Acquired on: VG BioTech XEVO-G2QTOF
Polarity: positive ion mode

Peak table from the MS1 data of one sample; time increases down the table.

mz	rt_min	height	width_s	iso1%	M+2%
409.121	3.60	6.0e2	7	-	-
259.080	3.60	4.9e2	11	-	-
439.199	3.60	3.0e2	6	-	-
233.156	3.60	1.8e2	7	-	-
551.277	3.60	1.7e2	8	-	-
193.121	3.60	1.6e2	11	-	-
195.063	3.62	5.3e2	5	-	-
438.195	3.62	5.2e2	7	-	-
227.162	3.62	3.8e2	5	-	-
521.191	3.62	3.7e2	8	-	-
109.101	3.62	2.7e2	10	-	-
551.198	3.62	2.4e2	10	-	-
211.137	3.62	1.5e2	8	-	-
463.164	3.62	1.3e2	7	-	-
175.152	3.66	5.9e2	5	-	-
507.208	3.66	5.4e2	6	-	-
133.102	3.66	4.6e2	14	-	-
688.262	3.66	3.8e2	5	-	-
584.233	3.66	3.4e2	6	-	-
420.185	3.66	3.2e2	10	-	-
434.271	3.66	2.8e2	11	-	-
153.125	3.66	2.5e2	13	-	-
151.076	3.66	2.4e2	7	-	-
552.253	3.66	2.3e2	5	-	-
330.126	3.66	1.9e2	8	-	-
403.174	3.66	1.7e2	9	-	-
346.141	3.66	1.5e2	8	-	-
181.085	3.67	7.5e2	4	-	-
175.144	3.67	5.6e2	5	-	-
502.190	3.67	5.2e2	5	-	-
626.321	3.67	5.0e2	4	-	-
173.134	3.67	4.3e2	10	-	-
642.307	3.67	3.1e2	16	-	-
482.249	3.67	2.3e2	3	-	-
485.251	3.67	1.5e2	8	-	-
506.153	3.67	1.4e2	6	-	-
610.277	3.68	2.8e2	5	-	-
735.337	3.68	2.4e2	11	-	-
429.178	3.68	2.3e2	6	-	-
734.320	3.69	5.0e2	2	-	-
624.269	3.69	4.8e2	7	-	-
155.107	3.69	3.6e2	17	-	-
293.099	3.69	3.4e2	4	-	-
775.220	3.69	3.2e2	8	-	-
251.188	3.69	2.0e2	7	-	-
169.978	3.69	1.7e2	7	-	-
369.116	3.69	3.3e2	3	-	-
330.198	3.69	2.8e2	5	-	-
387.214	3.69	2.2e2	3	-	-
167.103	3.69	1.9e2	3	-	-
345.187	3.69	1.8e2	3	-	-
193.158	3.69	1.6e2	5	-	-
477.216	3.69	1.6e2	4	-	-
736.318	3.69	1.5e2	5	-	-
592.303	3.70	6.6e2	7	-	-
183.137	3.70	6.2e2	2	-	-
181.122	3.70	6.0e2	7	-	-
178.058	3.70	4.1e2	8	-	-
330.190	3.70	4.0e2	2	-	-
172.097	3.70	3.0e2	4	-	-
251.167	3.70	1.7e2	10	-	-
531.195	3.70	1.6e2	4	-	-
323.111	3.70	1.4e2	5	-	-
267.157	3.70	1.4e2	9	-	-
158.960	3.71	6.6e2	9	-	-
216.126	3.71	4.7e2	4	-	-
237.189	3.71	2.8e2	3	-	-
162.056	3.71	2.7e2	3	-	-
207.065	3.71	2.4e2	6	-	-
450.739	3.71	2.3e2	6	-	-
401.150	3.71	2.0e2	2	-	-
216.115	3.71	1.9e2	8	-	-
393.079	3.71	1.4e2	4	-	-
439.159	3.71	1.2e2	3	-	-
462.230	3.72	6.2e2	4	-	-
216.121	3.72	5.6e2	7	-	-
123.115	3.72	3.3e2	3	-	-
477.228	3.72	3.3e2	6	-	-
467.241	3.72	2.0e2	4	-	-
121.102	3.72	1.8e2	2	-	-
163.149	3.73	3.5e2	2	-	-
369.125	3.73	2.4e2	3	-	-
389.220	3.74	6.2e2	5	-	-
435.205	3.74	4.0e2	4	-	-
579.207	3.74	3.5e2	4	-	-
158.001	3.74	2.8e2	6	-	-
589.250	3.74	2.6e2	5	-	-
519.251	3.74	2.0e2	12	-	-
223.129	3.74	1.8e2	11	-	-
168.065	3.74	4.9e2	5	-	-
550.269	3.74	3.6e2	8	-	-
606.267	3.74	2.8e2	3	-	-
608.245	3.74	2.4e2	4	-	-
199.149	3.74	1.8e2	4	-	-
434.143	3.76	7.5e2	6	-	-
253.140	3.76	7.5e2	9	-	-
438.233	3.76	4.9e2	7	-	-
406.170	3.76	2.8e2	5	-	-
482.258	3.76	2.3e2	7	-	-
325.114	3.79	7.7e2	6	-	-
